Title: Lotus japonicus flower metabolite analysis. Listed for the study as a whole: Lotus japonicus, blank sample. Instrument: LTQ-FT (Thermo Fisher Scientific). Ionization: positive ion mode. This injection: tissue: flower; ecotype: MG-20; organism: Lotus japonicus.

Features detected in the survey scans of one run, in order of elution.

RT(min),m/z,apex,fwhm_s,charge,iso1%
15.37,372.238,8.6e4,12,-,-
15.37,331.165,5.5e4,7,-,-
15.37,426.188,3.4e4,5,-,-
15.39,313.139,4.5e4,13,-,-
15.39,432.223,2.9e4,7,-,-
15.40,316.175,2.5e4,7,-,-
15.42,212.149,3.7e4,5,-,-
15.43,488.166,6.9e4,9,-,-
15.43,482.202,3.7e4,4,-,-
15.45,361.205,7.9e4,13,-,-
15.45,761.249,2.2e4,9,-,-
15.46,778.256,3.4e4,13,-,-
15.48,590.264,6.1e4,7,-,-
15.49,430.133,4.9e4,6,-,-
15.49,240.181,9.5e4,12,-,-
15.49,374.181,1.8e4,5,-,-
15.49,217.104,1.8e4,8,-,-
15.51,573.229,1.1e5,12,1,26
15.51,760.245,6.3e4,16,-,-
15.51,397.181,1.7e4,4,-,-
15.51,556.363,1.5e4,3,-,-
15.52,588.250,2.0e4,3,-,-
15.52,446.202,4.3e4,5,-,-
15.52,779.259,1.7e4,4,-,-
15.54,441.208,2.9e4,10,-,-
15.54,295.267,1.5e4,5,-,-
15.55,445.226,2.4e4,5,-,-
15.55,749.298,2.1e4,5,-,-
15.55,252.217,2.1e4,10,-,-
15.55,582.153,2.0e4,8,-,-
15.57,267.236,1.5e4,7,-,-
15.58,392.182,2.4e4,5,-,-
15.58,427.201,2.0e4,4,-,-
15.60,327.155,5.7e4,6,-,-
15.60,284.111,3.5e4,7,-,-
15.60,490.228,2.7e4,5,-,-
15.61,296.170,5.4e4,7,-,-
15.61,249.206,4.6e4,21,-,-
15.63,408.150,4.9e4,11,-,-
15.63,543.216,3.7e4,5,-,-
15.63,612.193,2.9e4,8,-,-
15.64,266.233,8.8e4,27,-,-
15.66,342.176,1.4e5,5,-,-
15.67,538.261,9.9e4,8,-,-
15.69,521.234,8.4e4,8,-,-
15.70,1054.958,7.9e4,10,-,-
15.70,486.208,6.3e4,9,-,-
15.70,538.251,5.1e4,10,-,-
15.70,390.133,4.8e4,5,-,-
15.73,301.139,1.2e5,13,-,-
15.75,542.204,9.1e4,14,-,-
15.76,260.113,1.3e5,13,-,-
15.78,538.691,1.3e5,3,-,-
15.78,439.192,1.2e5,6,-,-
15.78,668.247,9.7e4,14,-,-
15.78,546.178,4.3e4,14,-,-
15.79,797.298,1.0e5,13,2,87
15.79,557.175,5.2e4,9,-,-
15.84,294.263,8.3e4,6,-,-
15.84,805.285,3.2e4,4,-,-
15.85,667.745,1.4e5,15,-,-
15.85,538.192,8.2e4,14,-,-
15.85,468.198,7.1e4,5,-,-
15.85,294.264,5.9e4,3,-,-
15.85,268.139,4.1e4,10,-,-
15.85,283.098,2.2e4,5,-,-
15.88,240.108,7.3e4,13,-,-
15.88,596.170,5.6e4,5,-,-
15.88,245.063,5.3e4,4,-,-
15.90,249.206,4.8e4,12,-,-
15.92,220.118,6.4e4,5,-,-
15.93,240.180,5.4e4,5,-,-
15.96,294.264,1.0e5,9,1,22
15.98,266.233,8.8e4,7,-,-
16.01,260.113,1.3e5,3,-,-
16.04,546.178,6.0e4,11,-,-
16.04,442.211,4.6e4,5,-,-
16.04,298.069,4.5e4,10,-,-
16.04,675.731,4.3e4,5,-,-
16.04,283.098,3.1e4,5,-,-
16.07,797.799,6.8e4,8,-,-
16.08,1054.456,8.9e4,5,-,-
16.10,261.116,1.2e5,6,-,-
16.11,668.246,7.3e4,9,-,-
16.14,439.192,1.4e5,10,-,-
16.16,425.192,4.2e4,4,-,-
16.17,521.226,8.9e4,6,-,-
16.17,260.110,8.6e4,12,-,-
16.17,375.176,5.6e4,6,-,-
16.17,538.252,4.2e4,8,-,-
16.19,279.144,5.4e4,4,-,-
16.20,520.212,6.0e4,4,-,-
16.23,391.207,9.6e4,11,-,-
16.23,425.192,7.0e4,4,-,-
16.25,668.246,6.6e4,11,-,-
16.25,349.161,4.4e4,6,-,-
16.26,411.197,7.2e4,5,-,-
16.26,542.204,6.4e4,6,-,-
16.29,797.297,8.2e4,8,-,-
16.29,667.745,1.1e5,8,-,-
16.29,538.694,9.2e4,22,-,-
16.29,546.178,7.0e4,8,-,-
16.31,417.187,3.1e4,8,-,-
16.34,266.233,8.7e4,7,-,-
16.34,240.180,3.8e4,4,-,-
16.37,294.264,1.4e5,13,-,-
16.38,252.218,7.5e4,2,-,-
16.43,446.163,3.5e4,5,-,-
16.44,266.233,9.4e4,7,-,-
16.47,409.182,5.9e4,8,-,-
16.47,506.187,2.8e4,5,-,-
16.47,772.231,1.8e4,5,-,-
16.47,642.203,1.7e4,6,-,-
16.49,268.139,7.6e4,3,-,-
16.49,805.204,6.7e4,7,1,36
16.50,453.172,4.5e4,11,-,-
16.50,224.186,1.9e4,26,-,-
16.53,463.192,2.6e4,10,-,-
16.53,436.175,2.2e4,5,-,-
16.55,302.114,1.2e5,3,-,-
16.55,298.186,5.2e4,7,-,-
16.55,525.113,2.2e4,6,-,-
16.55,267.236,1.7e4,5,-,-
16.58,249.206,5.9e4,30,-,-
16.58,254.087,2.4e4,10,-,-
16.59,260.113,1.2e5,15,1,15
16.61,281.159,5.2e4,8,-,-
16.63,266.233,9.9e4,14,-,-
16.63,617.148,2.6e4,7,-,-
16.63,433.113,2.6e4,9,-,-
16.63,595.166,2.2e4,5,-,-
16.64,278.143,7.9e4,3,-,-
16.64,381.164,4.4e4,3,-,-
16.64,612.192,1.5e5,11,1,32
16.64,256.175,9.0e4,5,-,-
16.64,630.203,6.7e4,10,1,24
16.64,295.267,2.1e4,10,-,-
16.67,267.236,1.7e4,7,-,-
16.70,391.284,2.0e4,18,-,-
16.72,239.149,1.5e5,4,-,-
16.72,603.261,3.2e4,5,-,-
16.74,279.154,1.3e5,3,-,-
16.75,404.149,3.1e4,4,-,-
16.75,444.148,2.7e4,5,-,-
16.79,409.182,4.0e4,7,-,-
16.79,240.152,2.5e4,7,-,-
16.81,261.131,9.4e4,12,-,-
16.81,257.179,5.1e4,20,-,-
16.87,260.113,7.8e4,5,-,-
16.87,284.203,5.5e4,11,-,-
16.87,240.152,2.2e4,6,-,-
16.88,516.176,9.7e4,10,-,-
16.90,391.284,1.5e4,5,-,-
16.91,435.140,1.2e5,6,-,-
16.91,261.131,1.0e5,10,-,-
16.91,249.206,5.0e4,8,-,-
16.93,603.260,3.0e4,9,-,-
16.97,772.228,5.1e4,5,-,-
16.99,305.171,2.0e4,7,-,-
17.02,254.087,1.8e4,11,-,-
17.02,301.139,1.4e4,8,-,-
17.03,811.191,4.0e4,6,-,-
17.03,642.203,1.7e4,4,-,-
17.05,252.217,1.7e4,9,-,-
17.06,312.166,4.8e4,5,-,-
17.09,295.268,4.6e4,3,-,-
17.10,249.206,5.6e4,15,-,-
17.10,536.197,2.7e4,5,-,-
17.11,271.188,1.5e4,4,-,-
17.13,441.208,2.0e4,5,-,-
17.13,224.186,1.6e4,5,-,-
17.14,363.165,1.7e4,5,-,-
17.16,819.220,1.0e5,6,1,37
17.16,385.147,6.0e4,6,-,-
17.16,742.350,2.5e4,4,-,-
17.17,555.099,2.8e4,6,-,-
17.17,408.223,2.6e4,5,-,-
17.19,598.140,4.5e4,5,-,-
17.19,301.140,1.7e4,26,-,-
17.20,588.266,2.8e4,3,-,-
17.20,284.203,2.3e4,6,-,-
17.20,267.236,1.7e4,29,-,-
17.25,338.145,7.6e4,8,1,16
17.25,224.186,1.7e4,21,-,-
17.25,305.171,1.7e4,7,-,-
17.26,392.157,4.1e4,3,-,-
17.26,252.217,3.0e4,13,-,-
17.26,1003.341,2.8e4,6,-,-
17.26,268.139,1.4e4,4,-,-
17.28,266.233,9.8e4,14,-,-
17.28,414.137,5.2e4,7,-,-
17.28,543.240,5.0e4,7,-,-
17.28,800.331,3.0e4,4,-,-
17.28,465.208,2.6e4,5,-,-
17.29,249.206,5.5e4,4,-,-
17.31,596.167,5.4e4,3,-,-
17.31,391.284,2.1e4,9,-,-
17.31,464.176,2.1e4,6,-,-
17.31,595.166,1.7e4,10,-,-
17.32,617.148,3.0e4,10,-,-
17.32,294.264,1.3e5,21,-,-
17.34,612.193,1.3e5,14,-,-
17.34,256.175,9.6e4,3,-,-
17.34,441.208,4.4e4,7,-,-
17.35,630.203,6.6e4,12,1,40
17.37,613.196,4.1e4,13,-,-
17.38,256.175,9.1e4,12,-,-
17.38,392.149,8.4e4,7,-,-
17.38,433.113,3.1e4,12,-,-
17.38,574.254,2.4e4,6,-,-
17.38,635.158,1.4e4,5,-,-
17.40,266.233,9.3e4,9,-,-
17.41,393.153,3.5e4,6,-,-
17.42,573.250,1.1e5,7,-,-
17.42,723.204,3.9e4,6,1,36
17.42,240.181,3.2e4,12,-,-
17.42,207.159,1.4e4,7,-,-
17.43,271.188,2.1e4,8,-,-
17.43,357.195,1.5e4,7,-,-
17.44,626.155,3.9e4,8,-,-
17.45,284.203,1.8e4,19,-,-
17.46,257.179,1.3e5,3,-,-
17.47,530.192,9.8e4,8,-,-
17.48,356.192,1.4e5,7,-,-
17.48,361.147,1.7e4,5,-,-
17.49,239.149,3.8e4,5,-,-
17.49,795.196,2.1e4,5,-,-
17.49,775.220,1.9e4,4,-,-
17.51,475.177,5.0e4,7,-,-
17.51,346.132,1.9e4,5,-,-
17.52,252.217,3.5e4,19,-,-
17.52,603.261,2.1e4,10,-,-
17.54,531.196,4.3e4,5,-,-
17.54,266.233,8.5e4,7,-,-
17.55,483.207,2.1e4,5,-,-
17.57,271.188,2.1e4,9,-,-
17.58,583.228,1.2e5,6,1,29
17.60,316.212,6.6e4,5,-,-
17.61,328.248,6.7e4,5,-,-
17.63,388.197,1.4e5,5,1,20
17.63,486.270,5.6e4,4,-,-
17.63,545.272,4.0e4,5,-,-
17.63,795.197,3.3e4,6,-,-
17.64,277.138,1.2e5,3,-,-
17.64,515.260,1.3e5,5,1,25
17.64,289.089,1.1e5,5,-,-
17.64,691.262,5.5e4,5,-,-
17.64,284.134,4.4e4,6,-,-
17.64,381.202,4.3e4,8,-,-
17.66,775.372,6.2e4,5,-,-
17.66,809.319,5.4e4,4,-,-
17.66,387.163,5.3e4,6,-,-
17.66,1183.407,5.1e4,5,1,52
17.66,449.108,2.8e4,5,-,-
17.66,439.229,2.5e4,4,-,-
17.67,417.156,4.4e4,4,-,-
17.67,383.211,3.2e4,6,-,-
17.69,303.155,1.0e5,4,-,-
17.69,685.304,7.2e4,10,-,-
17.70,412.194,1.8e4,4,-,-
17.76,772.229,5.5e4,3,-,-
17.76,325.113,4.8e4,8,-,-
17.78,681.273,4.4e4,4,-,-
17.81,550.210,6.7e4,21,-,-
17.81,336.165,6.5e4,9,-,-
17.82,521.234,8.9e4,10,-,-
17.82,522.182,5.6e4,7,-,-
17.82,325.137,4.9e4,11,-,-
17.84,803.847,1.4e5,20,-,-
17.84,933.906,5.8e4,14,2,89
17.84,263.132,5.2e4,11,-,-
17.85,784.152,1.3e5,7,1,41
17.85,542.726,5.9e4,14,-,-
17.85,540.266,5.5e4,14,-,-
17.87,546.236,4.6e4,11,-,-
17.88,803.225,1.5e5,7,1,34
17.88,673.286,1.3e5,18,-,-
17.88,542.224,1.1e5,12,-,-
17.88,393.223,6.0e4,14,-,-
17.88,312.165,2.6e4,6,-,-
17.91,277.139,8.7e4,14,-,-
17.91,680.771,6.0e4,14,-,-
17.93,462.234,5.4e4,4,-,-
17.94,626.229,6.5e4,7,-,-
17.94,612.193,6.2e4,6,-,-
17.94,772.231,4.3e4,7,-,-
17.94,239.149,2.3e4,9,-,-
17.96,828.334,2.3e4,4,-,-
17.96,249.206,5.4e4,21,-,-
17.96,391.285,2.1e4,5,-,-
17.98,266.233,1.0e5,26,-,-
17.98,289.089,3.5e4,5,-,-
18.01,609.155,2.9e4,4,-,-
18.02,597.244,5.1e4,6,-,-
18.04,329.236,1.3e5,4,-,-
18.07,583.228,1.1e5,7,-,-
18.07,406.164,3.7e4,6,-,-
18.07,284.178,3.1e4,6,-,-
18.10,277.139,6.2e4,11,-,-
18.11,864.382,5.1e4,5,-,-
18.11,446.163,4.9e4,7,-,-
18.13,798.166,7.9e4,7,1,38
18.16,249.206,6.7e4,15,-,-
18.17,279.155,1.3e5,5,-,-
18.17,306.160,1.6e4,4,-,-
18.22,284.207,6.4e4,8,-,-
18.23,562.177,4.7e4,5,-,-
18.23,579.203,4.7e4,5,-,-
18.23,614.180,4.4e4,26,-,-
18.25,448.194,7.5e4,7,-,-
18.25,295.267,1.9e4,5,-,-
18.28,260.113,6.8e4,7,-,-
18.28,635.158,1.6e4,6,-,-
18.28,1189.326,1.5e4,7,-,-
18.29,351.139,1.3e5,7,-,-
18.29,328.229,2.8e4,10,-,-
18.29,595.153,2.3e4,13,-,-
18.31,617.148,3.4e4,19,-,-
18.31,240.181,2.4e4,27,-,-
18.34,610.185,5.8e4,6,-,-
18.35,718.292,1.5e5,7,1,36
18.35,266.233,9.4e4,4,1,24
18.35,521.202,2.8e4,6,-,-
18.37,597.172,1.8e4,4,-,-
18.38,768.156,3.2e4,5,-,-
18.40,307.186,1.7e4,9,-,-
18.41,249.206,6.0e4,12,-,-
18.41,387.133,5.9e4,6,-,-
18.41,480.114,3.2e4,5,-,-
18.41,401.149,1.9e4,6,-,-
18.43,609.159,7.1e4,4,-,-
18.43,294.264,1.3e5,17,-,-
18.43,266.233,9.6e4,5,-,-
18.43,252.217,2.7e4,13,-,-
18.43,224.186,1.8e4,13,-,-
18.44,271.188,2.2e4,7,-,-
18.44,635.159,1.4e4,8,-,-
18.46,284.207,1.1e5,29,-,-
18.49,294.264,1.3e5,37,-,-
18.50,597.244,5.4e4,5,-,-
18.50,1202.320,3.0e4,5,-,-
18.52,256.175,5.5e4,22,-,-
18.54,266.233,9.6e4,6,-,-
18.54,387.126,2.1e4,6,-,-
18.54,305.171,1.5e4,4,-,-
18.55,382.171,1.1e5,8,1,17
18.58,252.216,1.2e5,3,-,-
18.58,295.267,2.7e4,21,-,-
18.59,387.133,8.7e4,3,-,-
18.60,266.233,9.1e4,5,-,-
18.60,1028.387,3.8e4,5,-,-
18.60,784.153,1.5e4,4,-,-
18.60,743.203,1.5e4,5,-,-
18.61,285.211,6.8e4,4,-,-
18.61,624.154,2.8e4,3,-,-
18.61,249.206,6.3e4,13,-,-
18.61,356.155,6.2e4,6,-,-
18.64,782.171,3.4e4,4,-,-
18.64,627.156,9.6e4,5,1,30
18.67,262.128,7.3e4,9,-,-
18.67,543.219,7.2e4,4,-,-
18.67,831.246,6.7e4,5,-,-
18.69,261.131,1.9e4,7,-,-
18.70,483.234,7.7e4,8,-,-
18.71,418.149,6.5e4,7,-,-
18.72,246.124,1.1e5,7,-,-
18.72,466.218,1.0e5,9,-,-
18.72,453.296,9.5e4,10,-,-
18.75,464.203,7.8e4,10,-,-
18.76,256.175,4.5e4,9,-,-
18.78,563.260,5.9e4,5,-,-
18.79,550.203,8.3e4,6,-,-
18.79,789.209,5.8e4,14,-,-
18.79,543.219,3.1e4,4,-,-
18.79,799.257,2.5e4,5,-,-
18.81,579.182,3.3e4,4,-,-
18.81,467.221,2.0e4,4,-,-
18.82,283.174,6.5e4,2,-,-
18.84,547.229,6.5e4,5,-,-
18.85,530.282,4.3e4,7,-,-
18.87,329.235,5.8e4,3,-,-
18.87,382.171,1.3e5,6,1,16
18.87,831.246,6.2e4,6,1,41
18.87,252.217,2.9e4,13,-,-
18.88,387.126,2.2e4,6,-,-
18.90,301.203,8.1e4,3,-,-
18.90,266.233,1.0e5,19,-,-
18.91,609.156,4.1e4,6,-,-
18.91,514.287,4.9e4,6,-,-
18.91,1412.318,2.1e4,4,-,-
18.91,301.139,1.8e4,7,-,-
18.93,346.150,3.2e4,5,-,-
18.93,239.149,2.5e4,9,-,-
18.93,240.181,2.3e4,14,-,-
18.93,261.131,1.6e4,7,-,-
18.94,271.188,2.1e4,15,-,-
18.97,249.206,6.9e4,18,-,-
18.99,224.186,2.2e4,11,-,-
18.99,267.236,1.5e4,9,-,-
18.99,536.198,1.5e4,5,-,-
